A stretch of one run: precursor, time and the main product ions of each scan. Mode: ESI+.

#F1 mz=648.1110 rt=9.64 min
Vs, > 50 %: 648.1076. S, 20–50 %: 337.1053. M, 5–20 %: 338.0995	628.7581	629.0929	646.4333. W, ≤ 5 %: 186.1221	248.1736	629.4374	629.8699.

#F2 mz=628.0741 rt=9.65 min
Vs, > 50 %: 628.0789. M, 5–20 %: 87.0426	158.9624	216.9237	226.9513	233.1782	244.1697	354.9023	613.0763	621.4178.

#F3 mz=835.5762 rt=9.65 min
Vs, > 50 %: 835.5810. S, 20–50 %: 226.9519. M, 5–20 %: 117.0895	157.1232	158.9628	267.1779	362.9252	525.8571	641.9556	832.3837.

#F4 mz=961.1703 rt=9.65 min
Vs, > 50 %: 961.1719. S, 20–50 %: 931.1254	959.6450. M, 5–20 %: 158.9615	226.9519	930.6239	931.6272	932.1268	932.6323. W, ≤ 5 %: 337.0941.

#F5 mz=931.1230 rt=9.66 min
Vs, > 50 %: 931.1238. M, 5–20 %: 907.6171	908.1169	908.6203	928.1436	928.6479	929.1463. W, ≤ 5 %: 226.9480	878.6053	909.1238.

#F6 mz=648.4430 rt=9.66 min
Vs, > 50 %: 648.4451. M, 5–20 %: 337.1049	628.7560. W, ≤ 5 %: 226.9544	228.1484	247.8322	338.1082	628.4180	629.0931	646.4379.

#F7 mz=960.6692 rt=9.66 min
Vs, > 50 %: 960.6641. S, 20–50 %: 930.6215. M, 5–20 %: 226.9502	931.1182	931.6357	932.1428	957.6604	958.1877	958.6808. W, ≤ 5 %: 956.6813.

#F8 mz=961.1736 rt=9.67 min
Vs, > 50 %: 961.1710. S, 20–50 %: 959.6546. M, 5–20 %: 226.9531	930.6187	931.1314	931.6172	958.6868. W, ≤ 5 %: 932.1411	932.6535	958.1901.

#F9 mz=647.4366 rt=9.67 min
Vs, > 50 %: 647.4380. S, 20–50 %: 337.1065. M, 5–20 %: 117.0894	243.9429	445.2867	505.3349	628.1101	628.7458	629.0925	629.4365.

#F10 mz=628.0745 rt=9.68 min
Vs, > 50 %: 628.0745. S, 20–50 %: 226.9490. M, 5–20 %: 90.9766	158.9642	258.1663	261.1821	294.9360	467.2998	545.3709	626.4263.

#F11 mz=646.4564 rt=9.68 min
Vs, > 50 %: 337.1040. S, 20–50 %: 247.8281	273.1863	305.8761	409.2794	503.3281	621.4260	623.4236	628.7627	643.1102.

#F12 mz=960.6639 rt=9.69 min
Vs, > 50 %: 960.6667. M, 5–20 %: 226.9505	930.6230	931.1190	931.6404. W, ≤ 5 %: 957.6686	958.0199	958.1786	958.3384	958.6841.

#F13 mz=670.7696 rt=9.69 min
Vs, > 50 %: 648.1107	648.4403	648.7780. S, 20–50 %: 158.9608	226.9525	647.4384	647.7825	649.1099. M, 5–20 %: 362.9234	667.4484.

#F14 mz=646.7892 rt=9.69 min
Vs, > 50 %: 337.1053. S, 20–50 %: 81.0303	186.1206	226.9527	267.1775	273.1872	563.3812	621.4291	628.7548. M, 5–20 %: 338.1095.

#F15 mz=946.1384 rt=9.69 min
Vs, > 50 %: 946.1453. M, 5–20 %: 226.9513	737.5127	861.8354	919.9727	922.6412	923.1526	943.6201	944.1802	944.6324.

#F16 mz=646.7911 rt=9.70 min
Vs, > 50 %: 186.1252	337.1060. S, 20–50 %: 117.0893	226.9511	248.1672	447.2983	563.3784	641.1171	644.4391	646.7917.

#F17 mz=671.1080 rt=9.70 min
Vs, > 50 %: 648.1124	648.4434	648.7784	669.4385. S, 20–50 %: 226.9489	649.1155. M, 5–20 %: 362.9285	432.9223	647.4582	668.8140.

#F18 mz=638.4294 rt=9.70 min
Vs, > 50 %: 226.9523	638.4295. S, 20–50 %: 362.9278	430.9158. M, 5–20 %: 81.0350	99.0813	158.9654	215.1534	267.1786	467.3125.

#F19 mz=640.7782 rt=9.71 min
Vs, > 50 %: 638.0895	638.4257	638.7670. S, 20–50 %: 637.1835	637.4365	637.6854	639.0922. M, 5–20 %: 267.1814	337.1024	637.7550.

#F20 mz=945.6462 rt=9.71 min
Vs, > 50 %: 945.6484. M, 5–20 %: 117.0942	184.8882	226.9533	331.2253	336.9274	922.6422	923.1182	923.6400	943.6621.

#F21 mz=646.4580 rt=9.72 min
Vs, > 50 %: 117.0916	337.1017. S, 20–50 %: 99.0781	157.1220	215.1483	226.9501	264.1864	447.2943	505.3408	563.3754.

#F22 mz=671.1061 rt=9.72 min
Vs, > 50 %: 648.1083	648.4451. S, 20–50 %: 226.9495	648.7823	669.4296. M, 5–20 %: 158.9660	647.4413	647.7745	649.1138	649.4377.

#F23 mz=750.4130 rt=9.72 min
Vs, > 50 %: 709.3816. S, 20–50 %: 710.3840	711.3795. M, 5–20 %: 226.9483	415.0217	447.9074	693.3560	694.3478	712.3903	747.4862.

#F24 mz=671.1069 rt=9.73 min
Vs, > 50 %: 648.1118	648.4429	648.7767. S, 20–50 %: 669.4302. M, 5–20 %: 226.9451	647.4388	649.1113	649.4385	667.4467	667.7974.

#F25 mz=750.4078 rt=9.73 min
Vs, > 50 %: 709.3798	710.3872	711.3834. M, 5–20 %: 226.9503	243.9402	693.3378	694.3502	712.3867	748.5052. W, ≤ 5 %: 387.2096.

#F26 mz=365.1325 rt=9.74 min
Vs, > 50 %: 365.1356. S, 20–50 %: 90.9773	158.9636. M, 5–20 %: 226.9521. W, ≤ 5 %: 89.0615	148.9763	159.9610	184.8899	243.0986	363.2490.

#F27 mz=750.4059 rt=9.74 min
Vs, > 50 %: 709.3832	710.3856. S, 20–50 %: 711.3811. M, 5–20 %: 693.3529	712.3861	747.4903. W, ≤ 5 %: 226.9501	447.8967	583.8805	694.3490.

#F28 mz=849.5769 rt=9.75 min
Vs, > 50 %: 849.5750. S, 20–50 %: 226.9497. M, 5–20 %: 99.0803	216.9259	815.0225	826.5757	827.0884	845.6021	847.0959	847.5750.

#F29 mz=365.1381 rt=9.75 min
Vs, > 50 %: 365.1358. M, 5–20 %: 90.9765	158.9633	226.9501. W, ≤ 5 %: 162.9918	184.8890	185.8890	226.9154	243.0978	363.2448.

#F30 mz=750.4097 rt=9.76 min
Vs, > 50 %: 709.3823	711.3855. S, 20–50 %: 710.3825. M, 5–20 %: 693.3503	694.3590	695.3508	709.2982	712.3820	747.4897. W, ≤ 5 %: 226.9470.

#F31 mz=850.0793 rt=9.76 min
Vs, > 50 %: 850.0795. S, 20–50 %: 226.9552. M, 5–20 %: 362.9310	805.5295	826.5776	827.0842	846.5832	847.5966	848.1198. W, ≤ 5 %: 815.0333.

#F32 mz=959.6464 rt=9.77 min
Vs, > 50 %: 959.6447. M, 5–20 %: 226.9537	563.3682	679.4685	795.5573	937.1412	957.6346	958.0033. W, ≤ 5 %: 505.3462	936.6299.

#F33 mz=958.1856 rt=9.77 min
Vs, > 50 %: 958.1891. S, 20–50 %: 117.0919	158.9660	175.1366	226.9515	505.3348	622.4154	737.5037	936.6382	937.1440.

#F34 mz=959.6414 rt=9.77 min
Vs, > 50 %: 959.6447. M, 5–20 %: 226.9558	679.4661	931.1287	936.6349	937.1402	957.1600	957.6654. W, ≤ 5 %: 447.2948	738.5022.

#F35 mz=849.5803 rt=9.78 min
Vs, > 50 %: 849.5768. M, 5–20 %: 158.9675	226.9519	805.5292	826.5884	827.0682	827.5809	845.6027	847.0950	847.6003.

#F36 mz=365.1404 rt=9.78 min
Vs, > 50 %: 365.1361. M, 5–20 %: 90.9772	158.9635	226.9512. W, ≤ 5 %: 105.0328	184.8934	227.9526	299.0077	363.2141	363.2432.

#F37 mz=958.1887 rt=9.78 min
Vs, > 50 %: 226.9518	958.1891. S, 20–50 %: 99.0778	389.2565	679.4688	737.5049	936.6390	937.1341	937.6342	951.6785.

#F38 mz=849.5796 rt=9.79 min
Vs, > 50 %: 849.5745. M, 5–20 %: 226.9501	826.5687	827.0758	846.5881	847.1094	847.5967. W, ≤ 5 %: 362.9222	797.5519	845.7358.

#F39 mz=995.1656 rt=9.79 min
Vs, > 50 %: 960.6646	961.1672	961.6703. S, 20–50 %: 226.9541	959.6396	960.1418	962.1703. M, 5–20 %: 90.9768	337.1075	362.9294.

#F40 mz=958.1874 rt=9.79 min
Vs, > 50 %: 226.9507	936.6374	937.1440	958.1873. S, 20–50 %: 505.3319	563.3746	737.4974	853.5836	911.6282	937.6447.

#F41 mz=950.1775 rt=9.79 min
Vs, > 50 %: 226.9486	946.1426. S, 20–50 %: 175.1349	186.1211	331.2273	430.9113	679.4711	923.1514	945.6545	946.6613.

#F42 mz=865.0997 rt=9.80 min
Vs, > 50 %: 226.9505	841.9147	865.0958. S, 20–50 %: 362.9276	841.5790	842.2512	842.5930	860.9230	861.2611	861.6054.

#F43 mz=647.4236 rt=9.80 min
Vs, > 50 %: 647.4240. S, 20–50 %: 337.1039. M, 5–20 %: 117.0917	186.1213	215.1461	226.9515	267.1838	447.2937	505.3356	621.4156.

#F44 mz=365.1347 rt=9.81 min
Vs, > 50 %: 365.1363. M, 5–20 %: 90.9776	158.9635	226.9509. W, ≤ 5 %: 184.8878	188.8121	226.9091	244.1086	363.2164	363.2484.

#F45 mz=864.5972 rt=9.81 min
Vs, > 50 %: 226.9507	864.5994. S, 20–50 %: 841.5884	841.9243	842.2444	860.5811	860.9242	861.2537	861.5912. M, 5–20 %: 860.2534.

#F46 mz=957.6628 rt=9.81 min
Vs, > 50 %: 936.6387	937.1430	937.6506. S, 20–50 %: 87.0428	186.1172	226.9492	447.3020	938.1374. M, 5–20 %: 117.0916	795.5352.

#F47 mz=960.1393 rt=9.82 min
Vs, > 50 %: 960.1418. M, 5–20 %: 936.6405	937.1375	957.1635	957.6585	958.1764. W, ≤ 5 %: 87.0439	226.9519	931.1224	937.6365.

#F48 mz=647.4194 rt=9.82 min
Vs, > 50 %: 647.4247. S, 20–50 %: 337.1053. M, 5–20 %: 267.1776	338.1146	389.2515	438.2919	447.2993	487.3272	505.3330	563.3757.

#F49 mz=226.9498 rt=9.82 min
Vs, > 50 %: 90.9767. S, 20–50 %: 158.9631. W, ≤ 5 %: 114.1285	117.9778	159.1111	160.1631	184.2081	208.1688.

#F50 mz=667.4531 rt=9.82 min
Vs, > 50 %: 226.9504	362.9247	648.1077	648.4410	667.4538. S, 20–50 %: 430.9091	648.7780. M, 5–20 %: 87.0426	158.9627	647.4381.

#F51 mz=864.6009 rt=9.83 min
Vs, > 50 %: 860.5786	864.5981. S, 20–50 %: 226.9520	841.5847	841.9159	842.2481	860.9167	861.2599	861.5899. M, 5–20 %: 158.9623.

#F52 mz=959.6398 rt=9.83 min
Vs, > 50 %: 959.6403. M, 5–20 %: 936.6357	937.1409	937.6419	957.1529	957.6647. W, ≤ 5 %: 226.9504	938.1478	957.9929	958.0928.

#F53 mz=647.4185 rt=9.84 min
Vs, > 50 %: 647.4258. S, 20–50 %: 337.1019. M, 5–20 %: 81.0298	226.9502	228.8156	267.1798	273.1613	305.8704	389.2514. W, ≤ 5 %: 101.0960.

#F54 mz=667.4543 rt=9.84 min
Vs, > 50 %: 226.9513	648.1105	667.4570. S, 20–50 %: 362.9258	648.4497. M, 5–20 %: 117.0927	158.9625	430.9144	647.7538	648.7760.

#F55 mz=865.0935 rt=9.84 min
Vs, > 50 %: 865.1005. S, 20–50 %: 226.9506	841.5718	841.9191	842.2581	860.9188	861.2766	863.5840. M, 5–20 %: 158.9675	842.5939.

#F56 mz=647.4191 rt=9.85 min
Vs, > 50 %: 647.4229. S, 20–50 %: 337.1053. M, 5–20 %: 87.0448	215.1471	247.8281	267.1756	338.1078	447.2969	563.3716	632.4271.

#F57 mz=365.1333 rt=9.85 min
Vs, > 50 %: 365.1356. M, 5–20 %: 90.9760	158.9648	226.9509. W, ≤ 5 %: 92.9133	161.0220	165.0817	243.0979	244.1065	363.1684.

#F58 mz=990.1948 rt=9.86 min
Vs, > 50 %: 960.1480	960.6635	990.1867. S, 20–50 %: 226.9524	959.6399	961.1628	988.6853. M, 5–20 %: 320.8666	362.9254	961.6554.

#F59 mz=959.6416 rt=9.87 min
Vs, > 50 %: 959.6415. M, 5–20 %: 226.9486	936.6420	937.1400	937.6368	957.1641	957.6659. W, ≤ 5 %: 87.0436	938.1442	957.9726.

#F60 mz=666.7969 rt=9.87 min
Vs, > 50 %: 226.9484	362.9254. S, 20–50 %: 158.9614	430.9139	648.1064	648.4474. M, 5–20 %: 294.9426	648.7776	649.1191	663.4525.

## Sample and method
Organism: Homo sapiens
Mass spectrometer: maXis
Preparation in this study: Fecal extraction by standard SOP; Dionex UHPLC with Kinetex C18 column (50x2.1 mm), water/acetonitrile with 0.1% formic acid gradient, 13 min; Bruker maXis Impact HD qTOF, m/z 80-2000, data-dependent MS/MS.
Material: feces
Project: Danone fermentation study
Tags: fecal, fermentation, fermented foods
